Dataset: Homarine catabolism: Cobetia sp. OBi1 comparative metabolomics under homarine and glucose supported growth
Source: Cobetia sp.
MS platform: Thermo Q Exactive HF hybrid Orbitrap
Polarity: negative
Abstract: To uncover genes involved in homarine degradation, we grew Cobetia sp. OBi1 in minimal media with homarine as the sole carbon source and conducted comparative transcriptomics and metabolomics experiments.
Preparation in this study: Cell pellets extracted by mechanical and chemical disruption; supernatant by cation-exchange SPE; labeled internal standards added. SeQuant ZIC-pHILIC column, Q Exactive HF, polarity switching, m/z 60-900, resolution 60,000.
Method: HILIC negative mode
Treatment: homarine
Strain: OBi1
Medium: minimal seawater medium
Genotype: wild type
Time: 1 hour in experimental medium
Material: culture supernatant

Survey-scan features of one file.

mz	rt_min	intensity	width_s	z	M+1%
186.933	17.56	6.2e4	15	-	-
215.069	17.56	4.7e4	7	-	-
73.028	17.57	2.3e5	101	-	-
160.062	17.57	7.4e4	26	-	-
61.004	17.57	5.6e4	10	-	-
94.963	17.57	5.4e4	15	-	-
134.072	17.59	7.0e4	5	-	-
214.934	17.59	5.4e4	15	-	-
104.024	17.62	5.1e4	8	-	-
224.039	17.64	5.3e4	9	-	-
227.615	17.65	8.4e4	51	-	-
71.013	17.67	7.4e4	56	-	-
101.023	17.68	2.4e5	180	-	-
227.202	17.68	1.3e5	6	-	-
235.122	17.68	6.9e4	11	-	-
135.044	17.68	5.3e4	9	-	-
157.011	17.70	1.3e5	44	-	-
194.906	17.70	7.3e4	10	-	-
65.997	17.71	3.2e5	4	-	-
125.035	17.71	2.5e5	5	-	-
61.017	17.73	2.6e5	7	-	-
101.060	17.74	1.8e5	110	-	-
168.492	17.74	5.9e4	14	-	-
61.009	17.76	8.7e4	78	-	-
113.023	17.78	5.1e4	47	-	-
244.977	17.79	3.6e5	12	-	-
205.491	17.79	2.8e5	15	-	-
72.992	17.79	8.8e4	51	-	-
149.962	17.79	4.7e4	16	-	-
66.009	17.81	2.8e5	5	-	-
121.983	17.81	9.8e4	9	-	-
181.986	17.81	9.5e4	9	-	-
76.987	17.81	7.8e4	8	-	-
322.919	17.81	6.4e4	11	-	-
176.046	17.81	5.2e4	6	-	-
144.056	17.82	1.5e5	16	-	-
150.030	17.82	1.1e5	15	-	-
196.063	17.82	7.7e4	13	-	-
93.020	17.82	5.3e4	9	-	-
182.490	17.84	3.0e5	14	2	30
61.017	17.84	2.2e5	6	-	-
205.987	17.84	1.6e5	7	-	-
158.047	17.84	9.2e4	12	-	-
99.988	17.84	9.1e4	13	-	-
161.083	17.84	7.7e4	9	-	-
167.988	17.87	9.8e4	11	-	-
183.067	17.87	9.2e4	14	-	-
135.067	17.87	5.3e4	8	-	-
228.050	17.87	5.2e4	16	-	-
208.950	17.87	5.0e4	11	-	-
339.201	17.88	1.5e5	5	-	-
84.027	17.88	8.8e4	13	-	-
65.997	17.90	3.5e5	6	-	-
108.019	17.90	2.7e5	6	-	-
325.185	17.90	2.6e5	5	-	-
93.008	17.90	2.6e5	5	-	-
90.009	17.90	2.3e5	7	-	-
297.154	17.90	1.6e5	5	-	-
138.030	17.90	1.6e5	9	-	-
94.004	17.90	1.5e5	13	-	-
127.050	17.90	1.4e5	8	-	-
210.079	17.90	1.1e5	16	-	-
201.078	17.90	9.5e4	10	-	-
112.039	17.90	9.1e4	28	-	-
188.058	17.90	8.5e4	17	-	-
176.083	17.90	8.4e4	14	-	-
293.178	17.90	8.4e4	17	-	-
132.019	17.90	8.2e4	6	-	-
160.062	17.90	7.6e4	14	-	-
188.094	17.90	7.4e4	7	-	-
205.992	17.90	7.0e4	13	-	-
110.024	17.90	6.9e4	31	-	-
115.014	17.90	6.6e4	12	-	-
147.031	17.90	6.6e4	6	-	-
235.122	17.90	6.1e4	5	-	-
227.619	17.90	5.6e4	7	-	-
149.035	17.90	5.6e4	8	-	-
175.062	17.91	3.3e5	6	-	-
150.067	17.91	3.3e5	7	-	-
184.063	17.91	9.6e4	7	-	-
193.073	17.91	8.7e4	16	-	-
203.094	17.91	8.2e4	10	-	-
159.030	17.91	7.7e4	13	-	-
158.072	17.91	5.9e4	7	-	-
94.040	17.91	4.7e4	6	-	-
151.062	17.93	8.6e4	14	-	-
205.073	17.93	7.3e4	14	-	-
165.041	17.93	5.9e4	20	-	-
211.074	17.93	5.4e4	7	-	-
61.027	17.95	8.6e4	51	-	-
138.940	17.95	5.7e4	23	-	-
141.001	17.96	1.6e5	9	-	-
93.017	17.96	5.9e4	17	-	-
202.991	17.98	6.8e4	8	-	-
227.202	17.99	5.6e4	13	-	-
213.074	18.01	2.8e5	16	-	-
141.001	18.01	1.5e5	7	-	-
186.933	18.01	4.8e4	13	-	-
293.994	18.02	6.7e4	7	-	-
94.963	18.05	5.0e4	6	-	-
166.050	18.07	5.0e4	6	-	-
115.076	18.10	2.9e5	214	-	-
154.062	18.10	5.6e4	9	-	-
322.920	18.10	5.5e4	10	-	-
152.035	18.12	9.9e4	10	-	-
237.125	18.12	5.9e4	11	-	-
85.003	18.12	5.3e4	14	-	-
194.906	18.12	5.3e4	10	-	-
195.660	18.13	6.5e4	14	-	-
144.975	18.13	6.5e4	19	-	-
111.937	18.15	1.4e5	122	-	-
214.934	18.15	6.2e4	25	-	-
325.185	18.16	2.6e5	4	-	-
99.008	18.16	5.2e4	15	-	-
311.170	18.18	2.6e5	5	-	-
297.154	18.18	1.1e5	9	-	-
96.984	18.18	5.2e4	12	-	-
115.014	18.21	7.8e4	26	-	-
165.019	18.21	6.7e4	21	-	-
157.087	18.21	5.6e4	28	-	-
115.003	18.21	5.6e4	16	-	-
90.009	18.24	3.5e5	4	-	-
160.051	18.24	3.0e5	4	-	-
89.013	18.24	1.3e5	11	-	-
183.067	18.24	9.0e4	4	-	-
158.072	18.24	8.6e4	19	-	-
110.024	18.24	8.5e4	59	-	-
196.063	18.24	8.4e4	28	-	-
205.073	18.24	8.3e4	21	-	-
200.058	18.24	8.0e4	11	-	-
142.040	18.24	6.1e4	16	-	-
155.036	18.24	6.1e4	11	-	-
162.030	18.24	5.7e4	22	-	-
115.029	18.24	5.6e4	7	-	-
132.020	18.24	5.5e4	11	-	-
81.045	18.29	4.1e5	28	-	-
141.001	18.29	2.1e5	27	-	-
141.066	18.29	6.9e4	16	-	-
79.029	18.29	6.8e4	9	-	-
212.133	18.29	6.4e4	20	-	-
141.030	18.29	6.0e4	10	-	-
322.920	18.32	5.2e4	7	-	-
149.962	18.34	5.6e4	12	-	-
141.937	18.34	5.1e4	15	-	-
161.083	18.35	1.2e5	18	-	-
188.058	18.35	1.2e5	18	-	-
165.019	18.35	7.4e4	31	-	-
199.062	18.35	6.4e4	22	-	-
176.057	18.35	6.0e4	21	-	-
126.030	18.35	5.2e4	19	-	-
99.055	18.35	5.1e4	11	-	-
213.074	18.37	2.7e5	7	-	-
139.937	18.37	1.3e5	195	-	-
173.047	18.38	1.4e5	7	-	-
146.035	18.38	1.4e5	8	-	-
123.019	18.38	1.3e5	23	-	-
119.061	18.38	1.1e5	6	-	-
108.039	18.38	1.1e5	16	-	-
188.954	18.38	9.1e4	38	-	-
156.056	18.38	9.1e4	23	-	-
227.617	18.38	8.0e4	22	-	-
204.089	18.38	6.4e4	10	-	-
207.089	18.38	6.2e4	9	-	-
169.051	18.38	6.0e4	10	-	-
149.054	18.38	5.9e4	29	-	-
176.083	18.38	5.8e4	15	-	-
246.930	18.38	5.8e4	10	-	-
255.100	18.38	5.5e4	6	-	-
172.051	18.40	5.4e4	8	-	-
76.987	18.41	1.0e5	22	-	-
227.202	18.43	1.1e5	8	-	-
170.028	18.43	5.7e4	5	-	-
235.122	18.43	5.4e4	7	-	-
192.963	18.43	5.1e4	11	-	-
210.974	18.43	5.0e4	35	-	-
157.086	18.43	4.8e4	7	-	-
61.027	18.46	8.3e4	18	-	-
137.046	18.46	7.3e4	20	-	-
175.062	18.48	3.7e5	11	-	-
147.067	18.48	3.5e5	5	-	-
111.055	18.48	3.3e5	23	-	-
121.040	18.48	3.2e5	14	-	-
108.019	18.48	3.2e5	8	-	-
97.040	18.48	2.9e5	33	-	-
172.062	18.48	2.3e5	18	-	-
137.035	18.48	2.1e5	40	-	-
149.046	18.48	2.0e5	19	-	-
119.024	18.48	2.0e5	18	-	-
164.046	18.48	1.8e5	5	-	-
198.078	18.48	1.8e5	11	-	-
173.083	18.48	1.8e5	16	-	-
190.073	18.48	1.7e5	18	-	-
152.046	18.48	1.6e5	5	-	-
133.040	18.48	1.6e5	6	-	-
140.046	18.48	1.5e5	6	-	-
139.050	18.48	1.4e5	6	-	-
138.030	18.48	1.3e5	7	-	-
191.057	18.48	1.3e5	6	-	-
203.094	18.48	1.2e5	9	-	-
179.057	18.48	1.2e5	33	-	-
